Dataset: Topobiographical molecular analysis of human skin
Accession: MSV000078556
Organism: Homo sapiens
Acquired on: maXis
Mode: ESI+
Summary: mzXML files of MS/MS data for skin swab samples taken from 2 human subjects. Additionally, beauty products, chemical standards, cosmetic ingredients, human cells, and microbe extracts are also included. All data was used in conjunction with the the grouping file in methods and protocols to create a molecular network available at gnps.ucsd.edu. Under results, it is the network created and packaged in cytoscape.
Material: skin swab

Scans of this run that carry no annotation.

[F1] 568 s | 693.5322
[115.110,14] | [117.088,13] | [137.138,5] | [173.150,5] | [177.117,5] | [199.099,8] | [224.137,5] | [231.194,8] | [233.172,7] | [283.259,8] | [337.105,7] | [358.208,5] | [370.347,5] | [371.237,5] | [387.291,5] | [474.839,5] | [685.010,6] | [685.517,9] | [687.508,5] | [688.001,8] | [690.065,4] | [690.496,7] | [690.541,7] | [691.525,14] | [691.601,9] | [693.529,100]

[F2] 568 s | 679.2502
[125.057,2] | [141.110,2] | [147.115,3] | [175.148,3] | [191.184,3] | [193.119,3] | [195.135,3] | [214.154,4] | [228.140,3] | [231.131,3] | [232.188,3] | [233.155,3] | [239.158,4] | [302.708,3] | [321.233,3] | [337.104,34] | [338.106,8] | [339.118,3] | [344.233,3] | [354.309,3] | [356.776,3] | [363.246,3] | [365.135,100] | [366.136,18] | [368.160,3] | [368.272,3] | [379.238,3] | [392.216,3] | [392.248,3] | [424.405,3] | [553.461,3] | [573.351,3] | [665.456,3] | [671.541,3] | [676.599,3] | [677.532,6]

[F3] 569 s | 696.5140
[115.111,14] | [116.119,4] | [117.092,10] | [159.145,5] | [173.152,26] | [174.156,5] | [214.151,4] | [233.172,9] | [269.718,5] | [289.232,4] | [377.233,5] | [382.112,5] | [387.271,5] | [395.246,4] | [411.346,4] | [429.281,4] | [440.254,4] | [445.320,5] | [505.339,5] | [675.484,4] | [679.490,4] | [685.017,10] | [685.520,11] | [686.023,6] | [687.479,4] | [687.971,6] | [688.001,6] | [693.529,100] | [693.640,6] | [693.843,4] | [693.929,5] | [694.034,88] | [694.532,37] | [696.508,61]

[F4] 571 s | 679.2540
[115.107,6] | [123.078,5] | [157.097,5] | [167.105,8] | [173.153,8] | [183.098,8] | [188.142,5] | [199.146,5] | [209.119,5] | [231.192,8] | [233.173,8] | [243.169,5] | [261.142,5] | [265.132,5] | [276.167,5] | [281.238,5] | [289.256,6] | [298.723,6] | [307.259,6] | [308.261,5] | [309.284,9] | [337.104,82] | [338.105,37] | [339.111,10] | [361.233,7] | [365.133,100] | [366.089,5] | [366.139,33] | [379.248,10] | [391.247,6] | [405.277,6] | [675.487,6] | [676.440,6] | [676.520,10] | [676.598,7] | [677.532,8]

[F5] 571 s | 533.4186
[109.067,9] | [141.119,9] | [155.108,7] | [177.096,9] | [222.135,9] | [226.958,9] | [227.194,8] | [237.146,8] | [251.211,8] | [292.243,7] | [365.135,8] | [366.138,6] | [401.062,7] | [454.386,7] | [483.272,7] | [487.393,8] | [531.406,6] | [531.847,8] | [533.416,100]

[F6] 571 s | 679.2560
[93.074,4] | [105.068,4] | [116.112,4] | [117.089,8] | [119.079,4] | [133.100,6] | [139.072,4] | [139.113,4] | [149.098,3] | [191.154,4] | [279.158,5] | [283.261,7] | [293.240,4] | [301.716,4] | [309.718,4] | [337.102,50] | [338.106,20] | [345.241,4] | [348.770,4] | [361.241,8] | [363.252,5] | [365.135,100] | [366.137,30] | [367.140,6] | [377.227,7] | [379.248,12] | [385.813,4] | [405.323,5] | [439.203,4] | [675.504,4] | [676.170,4] | [676.520,7] | [677.419,6] | [677.487,4] | [677.522,9] | [677.599,6]

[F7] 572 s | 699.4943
[173.152,8] | [174.155,3] | [231.196,3] | [309.276,5] | [330.237,2] | [344.158,2] | [365.135,2] | [371.235,3] | [372.234,3] | [403.255,2] | [429.279,2] | [445.307,3] | [446.329,2] | [543.383,2] | [561.398,4] | [679.511,2] | [688.500,3] | [695.189,2] | [695.529,4] | [696.008,83] | [696.510,100] | [696.927,2] | [697.013,62] | [697.510,16] | [697.711,2] | [699.488,26]

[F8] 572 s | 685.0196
[115.111,30] | [117.091,21] | [119.091,12] | [173.152,61] | [175.133,34] | [214.147,18] | [231.193,19] | [232.198,13] | [233.173,22] | [243.178,19] | [243.203,12] | [269.712,25] | [272.199,20] | [272.698,12] | [289.237,13] | [291.218,22] | [299.236,15] | [327.754,19] | [356.776,18] | [357.293,20] | [366.144,12] | [402.240,17] | [405.320,15] | [444.339,12] | [472.864,20] | [598.432,16] | [677.520,12] | [680.997,13] | [681.537,15] | [681.991,19] | [682.505,30] | [682.565,13] | [682.835,17] | [683.157,12] | [683.486,37] | [685.017,100]

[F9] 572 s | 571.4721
[95.083,4] | [105.069,4] | [107.081,12] | [109.100,4] | [110.064,4] | [110.102,4] | [117.065,4] | [120.099,5] | [121.098,4] | [134.107,4] | [143.084,4] | [144.094,4] | [155.085,4] | [157.100,6] | [163.146,5] | [193.121,4] | [195.134,4] | [212.160,5] | [225.105,4] | [241.220,4] | [243.213,4] | [288.216,4] | [295.686,5] | [323.300,4] | [365.131,4] | [387.275,4] | [401.261,4] | [411.362,100] | [412.360,31] | [412.474,5] | [413.367,9] | [429.158,4] | [439.828,4] | [539.491,5] | [568.437,6] | [568.529,5]

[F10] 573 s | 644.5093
[107.967,37] | [109.098,30] | [117.092,31] | [138.084,37] | [147.080,36] | [159.080,36] | [189.117,30] | [195.107,30] | [209.122,30] | [214.128,31] | [218.106,30] | [227.131,50] | [251.284,31] | [255.235,49] | [270.222,40] | [281.228,41] | [296.264,33] | [298.743,39] | [333.165,80] | [337.147,34] | [359.960,31] | [360.221,34] | [366.139,33] | [371.242,57] | [385.236,41] | [389.230,51] | [440.376,53] | [483.363,39] | [609.476,39] | [627.545,37] | [639.948,34] | [641.474,93] | [641.526,79] | [642.492,84] | [642.979,33] | [644.500,100]

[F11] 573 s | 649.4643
[91.056,7] | [135.075,7] | [143.067,6] | [163.071,7] | [184.109,6] | [187.132,6] | [203.105,6] | [205.102,6] | [225.138,8] | [231.195,8] | [251.164,6] | [256.231,6] | [269.716,7] | [295.167,8] | [299.252,6] | [302.200,7] | [307.246,6] | [309.268,7] | [321.208,7] | [337.103,100] | [338.107,18] | [361.218,6] | [373.241,6] | [377.227,10] | [378.239,8] | [390.231,7] | [410.973,7] | [414.382,6] | [431.302,6] | [633.461,6] | [645.957,7] | [646.401,6] | [646.461,11] | [646.937,7] | [647.481,30] | [649.466,27]

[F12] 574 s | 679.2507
[105.074,3] | [123.084,3] | [127.075,3] | [163.114,3] | [173.150,13] | [174.146,4] | [175.132,7] | [176.142,3] | [203.162,3] | [205.128,3] | [214.158,3] | [231.194,5] | [233.172,6] | [243.097,3] | [243.182,3] | [269.721,5] | [283.263,6] | [289.241,3] | [291.223,3] | [299.232,3] | [327.751,6] | [337.102,48] | [338.108,6] | [339.105,4] | [365.134,100] | [366.137,18] | [366.281,3] | [367.140,4] | [377.231,3] | [407.285,3] | [675.482,5] | [676.508,3] | [676.614,5] | [677.481,3] | [677.524,4] | [677.575,4]

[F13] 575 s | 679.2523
[93.064,4] | [101.058,4] | [113.065,4] | [125.093,3] | [146.122,4] | [160.142,3] | [166.130,4] | [173.153,8] | [175.128,5] | [185.130,3] | [214.160,3] | [223.084,3] | [231.192,4] | [233.173,14] | [251.136,3] | [269.720,6] | [283.262,5] | [284.257,3] | [289.232,8] | [293.223,3] | [307.255,6] | [309.271,5] | [337.060,3] | [337.104,60] | [338.112,15] | [347.281,5] | [365.134,100] | [366.136,22] | [367.141,4] | [376.263,4] | [378.247,4] | [405.318,5] | [414.819,4] | [647.469,4] | [676.991,5] | [677.536,5]

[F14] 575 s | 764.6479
[109.100,7] | [111.044,7] | [111.078,7] | [118.094,11] | [137.095,7] | [149.130,7] | [175.135,10] | [208.145,7] | [232.155,7] | [233.174,13] | [233.210,7] | [263.236,7] | [270.232,7] | [272.696,7] | [283.264,73] | [284.266,9] | [291.213,12] | [301.209,7] | [307.261,18] | [323.290,13] | [327.856,7] | [359.244,7] | [365.140,9] | [368.272,7] | [465.377,7] | [487.333,7] | [545.409,9] | [744.039,7] | [747.583,12] | [748.612,9] | [761.552,11] | [761.636,11] | [762.530,13] | [762.645,18] | [762.881,8] | [764.652,100]

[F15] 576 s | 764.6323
[95.085,10] | [117.090,25] | [119.083,10] | [149.130,12] | [175.096,10] | [175.132,15] | [183.101,10] | [189.161,10] | [213.067,11] | [231.191,15] | [233.175,29] | [271.259,10] | [273.214,10] | [283.261,100] | [284.264,17] | [292.213,21] | [298.732,10] | [307.263,17] | [308.264,10] | [323.292,44] | [337.109,10] | [349.255,10] | [365.133,10] | [441.318,10] | [445.301,12] | [487.329,19] | [727.603,12] | [728.608,12] | [747.612,21] | [756.854,11] | [761.223,10] | [761.485,13] | [761.630,12] | [762.574,22] | [762.646,52] | [763.124,10]

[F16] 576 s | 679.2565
[115.052,3] | [115.113,8] | [117.090,4] | [125.097,3] | [161.133,3] | [173.152,5] | [191.063,3] | [194.126,3] | [197.143,3] | [206.137,4] | [231.197,7] | [243.174,5] | [255.226,4] | [269.718,4] | [283.149,3] | [283.260,5] | [284.262,3] | [290.224,3] | [298.740,3] | [312.222,3] | [314.171,3] | [325.287,3] | [327.083,3] | [337.103,55] | [338.104,16] | [349.253,3] | [365.136,100] | [366.133,24] | [367.137,5] | [538.420,4] | [555.080,3] | [676.565,4] | [676.601,4] | [677.495,6] | [677.548,7] | [677.611,5]

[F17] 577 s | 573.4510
[132.088,6] | [139.109,6] | [149.132,9] | [165.114,7] | [171.102,8] | [189.109,8] | [193.113,6] | [195.135,6] | [222.159,12] | [261.112,7] | [261.147,5] | [276.279,7] | [277.080,7] | [282.233,9] | [299.266,6] | [319.213,8] | [323.025,7] | [327.197,7] | [328.209,7] | [337.099,18] | [338.104,6] | [365.128,12] | [366.149,7] | [369.173,7] | [401.205,6] | [419.212,7] | [487.381,6] | [539.461,5] | [565.410,8] | [570.451,5] | [571.439,5] | [573.446,100]

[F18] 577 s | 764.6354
[154.094,8] | [161.092,8] | [167.105,11] | [175.133,27] | [177.125,14] | [203.142,8] | [214.160,13] | [225.180,14] | [233.176,20] | [264.165,8] | [271.220,10] | [283.262,100] | [284.266,13] | [285.267,12] | [288.209,10] | [298.738,11] | [307.260,17] | [308.256,15] | [309.280,14] | [321.102,8] | [323.294,19] | [349.259,9] | [429.283,15] | [447.301,9] | [480.392,9] | [683.334,9] | [728.602,11] | [733.541,9] | [747.581,13] | [747.622,11] | [748.595,13] | [761.020,8] | [761.571,20] | [762.053,15] | [762.545,29] | [762.652,20]

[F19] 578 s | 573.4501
[105.038,5] | [109.100,6] | [119.081,5] | [121.090,7] | [151.073,7] | [154.092,9] | [165.091,6] | [165.129,6] | [181.119,5] | [183.212,7] | [213.181,6] | [222.151,5] | [230.932,6] | [232.100,6] | [235.133,6] | [261.105,11] | [262.104,5] | [273.162,6] | [283.186,6] | [283.249,6] | [285.835,6] | [295.310,7] | [299.263,12] | [335.222,7] | [337.100,13] | [353.061,6] | [365.139,9] | [396.374,7] | [455.811,6] | [510.503,9] | [550.406,6] | [553.456,7] | [570.479,6] | [571.385,6] | [571.433,9] | [573.447,100]

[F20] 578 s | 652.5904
[95.081,6] | [155.088,6] | [184.101,7] | [203.105,6] | [221.132,7] | [232.206,6] | [255.261,7] | [260.167,6] | [267.110,9] | [267.166,7] | [269.165,7] | [279.178,7] | [282.260,13] | [289.230,6] | [293.173,6] | [295.146,11] | [307.225,10] | [315.162,6] | [327.240,7] | [329.214,7] | [337.103,100] | [338.108,24] | [359.215,7] | [365.152,6] | [377.227,18] | [378.233,6] | [385.794,6] | [454.285,7] | [505.395,6] | [533.421,7] | [633.391,6] | [633.470,8] | [634.577,9] | [636.573,10] | [648.511,6] | [652.589,19]

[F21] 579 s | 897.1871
[101.094,39] | [115.113,26] | [117.090,56] | [145.122,23] | [173.150,73] | [175.130,24] | [214.959,22] | [231.186,26] | [232.179,27] | [233.172,69] | [234.176,23] | [241.211,23] | [259.962,22] | [272.925,27] | [283.202,25] | [291.215,44] | [311.221,23] | [329.250,23] | [335.233,22] | [337.105,23] | [347.289,24] | [443.246,25] | [466.373,22] | [505.288,22] | [522.390,22] | [528.314,24] | [578.447,24] | [592.363,22] | [699.004,24] | [729.018,22] | [832.907,22] | [893.665,29] | [894.649,56] | [895.676,100] | [897.178,100]

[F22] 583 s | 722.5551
[115.110,11] | [117.089,14] | [141.114,5] | [173.152,13] | [199.138,4] | [231.193,4] | [283.262,25] | [284.262,6] | [285.284,5] | [307.267,5] | [308.264,4] | [365.143,4] | [381.105,4] | [411.361,7] | [678.488,5] | [714.039,9] | [714.529,6] | [715.036,7] | [717.023,4] | [718.538,4] | [718.633,4] | [719.528,9] | [719.556,5] | [719.619,5] | [719.997,5] | [720.529,4] | [720.555,6] | [720.632,18] | [722.549,100]

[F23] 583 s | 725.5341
[115.110,24] | [117.088,12] | [173.150,12] | [174.151,4] | [175.128,4] | [176.131,6] | [227.207,4] | [229.210,4] | [231.195,5] | [233.173,5] | [264.860,4] | [283.260,7] | [289.232,7] | [290.233,6] | [327.755,4] | [328.255,4] | [337.105,5] | [381.112,5] | [503.360,6] | [714.037,14] | [714.547,12] | [715.043,4] | [717.006,6] | [721.638,5] | [722.032,10] | [722.327,19] | [722.547,93] | [722.697,4] | [722.886,6] | [723.051,100] | [723.435,5] | [723.555,58] | [725.529,70]

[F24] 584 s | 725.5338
[115.111,9] | [117.089,5] | [173.152,13] | [175.134,4] | [197.112,3] | [231.192,4] | [233.175,3] | [284.263,4] | [289.236,3] | [327.748,3] | [337.100,4] | [381.104,6] | [387.248,3] | [445.305,3] | [714.034,8] | [714.538,5] | [715.041,3] | [717.519,3] | [721.559,3] | [721.646,5] | [722.320,6] | [722.551,85] | [722.633,5] | [723.054,100] | [723.320,3] | [723.373,3] | [723.555,45] | [725.530,67]

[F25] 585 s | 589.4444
[107.963,6] | [134.093,5] | [141.112,7] | [147.076,6] | [163.013,5] | [183.139,6] | [244.228,5] | [251.158,5] | [257.142,5] | [262.152,5] | [283.264,10] | [284.269,9] | [287.193,4] | [337.103,5] | [353.924,5] | [363.981,5] | [365.148,7] | [377.216,5] | [389.269,7] | [389.328,6] | [395.357,6] | [454.365,6] | [521.200,5] | [522.231,5] | [551.452,8] | [552.466,5] | [571.519,4] | [574.523,6] | [586.662,6] | [587.454,7] | [589.444,100]

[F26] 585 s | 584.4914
[97.063,7] | [108.089,7] | [109.098,9] | [111.118,9] | [121.066,8] | [121.107,10] | [124.081,9] | [135.112,8] | [149.091,8] | [159.115,8] | [167.103,8] | [191.108,18] | [195.135,7] | [209.118,12] | [213.216,7] | [219.147,9] | [221.156,7] | [228.125,7] | [280.202,7] | [283.267,15] | [290.275,8] | [299.158,7] | [321.242,8] | [355.182,7] | [411.360,8] | [414.454,9] | [473.830,9] | [508.443,7] | [517.367,8] | [549.452,100] | [550.446,41] | [551.457,12] | [567.424,7] | [567.460,9] | [582.297,7] | [582.924,7]

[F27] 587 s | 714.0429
[115.109,20] | [173.152,50] | [174.156,10] | [177.092,16] | [231.196,34] | [241.198,13] | [243.175,13] | [270.223,14] | [289.235,11] | [291.213,10] | [298.738,26] | [299.238,17] | [301.217,20] | [323.259,17] | [327.763,17] | [328.261,12] | [329.265,11] | [348.278,12] | [356.777,15] | [357.276,11] | [359.268,9] | [359.768,9] | [367.144,11] | [367.262,10] | [377.192,25] | [385.796,18] | [401.227,10] | [414.817,11] | [472.844,12] | [710.499,12] | [711.015,9] | [711.510,13] | [711.560,29] | [711.901,20] | [712.054,16] | [714.038,100]

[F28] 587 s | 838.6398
[99.043,8] | [111.019,8] | [115.078,8] | [115.113,15] | [117.090,21] | [124.114,8] | [145.084,8] | [157.121,8] | [173.153,19] | [175.135,9] | [177.111,8] | [189.125,7] | [227.198,11] | [231.193,14] | [261.165,9] | [309.275,15] | [310.278,17] | [327.194,8] | [365.127,9] | [395.377,8] | [421.347,8] | [453.285,9] | [496.167,8] | [556.238,8] | [738.566,8] | [771.522,8] | [797.578,8] | [807.982,11] | [810.153,8] | [834.691,13] | [835.580,12] | [835.720,11] | [836.607,24] | [837.079,13] | [838.634,100]

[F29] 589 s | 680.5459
[119.081,3] | [125.060,3] | [139.071,2] | [141.085,2] | [141.112,5] | [151.109,2] | [153.090,3] | [175.085,2] | [193.088,2] | [209.115,4] | [219.182,3] | [223.126,3] | [243.144,2] | [257.155,3] | [283.262,3] | [297.166,8] | [328.252,2] | [334.218,2] | [337.103,57] | [338.112,11] | [339.102,4] | [349.261,2] | [361.233,6] | [362.236,3] | [363.242,4] | [365.134,100] | [366.138,25] | [367.133,5] | [379.250,9] | [380.250,6] | [663.451,3] | [677.491,3] | [677.539,3] | [677.606,3] | [678.623,3] | [680.547,14]

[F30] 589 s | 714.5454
[115.110,25] | [117.089,18] | [119.105,12] | [173.151,38] | [175.164,10] | [177.089,29] | [178.093,16] | [231.192,28] | [233.172,14] | [241.203,10] | [242.924,10] | [269.716,28] | [290.236,14] | [291.216,20] | [298.737,21] | [301.213,11] | [309.283,15] | [323.253,14] | [337.757,12] | [356.783,15] | [377.199,28] | [388.282,11] | [402.230,10] | [458.323,12] | [549.820,12] | [577.290,16] | [698.546,12] | [699.336,18] | [710.573,12] | [711.549,36] | [712.487,15] | [712.573,17] | [712.933,11] | [712.997,17] | [713.010,26] | [714.537,100]

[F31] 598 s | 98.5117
[88.509,7] | [89.480,8] | [89.507,31] | [90.007,6] | [90.505,7] | [98.511,100]

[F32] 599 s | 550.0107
[115.958,14] | [117.953,5] | [131.973,7] | [133.968,14] | [184.953,5] | [202.106,7] | [251.129,6] | [330.966,7] | [337.104,10] | [353.897,5] | [366.137,5] | [376.458,5] | [387.333,5] | [436.253,5] | [451.943,6] | [485.827,5] | [508.509,5] | [508.980,16] | [517.978,7] | [519.227,5] | [525.648,6] | [526.991,100] | [527.492,21] | [527.687,6] | [527.994,13] | [528.637,6] | [529.996,9] | [535.519,6] | [537.000,11] | [537.589,6] | [538.499,76] | [539.003,30] | [539.501,12] | [540.495,18] | [543.955,8] | [545.449,5]

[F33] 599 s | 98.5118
[89.009,96] | [90.007,100] | [95.951,88] | [96.964,96]
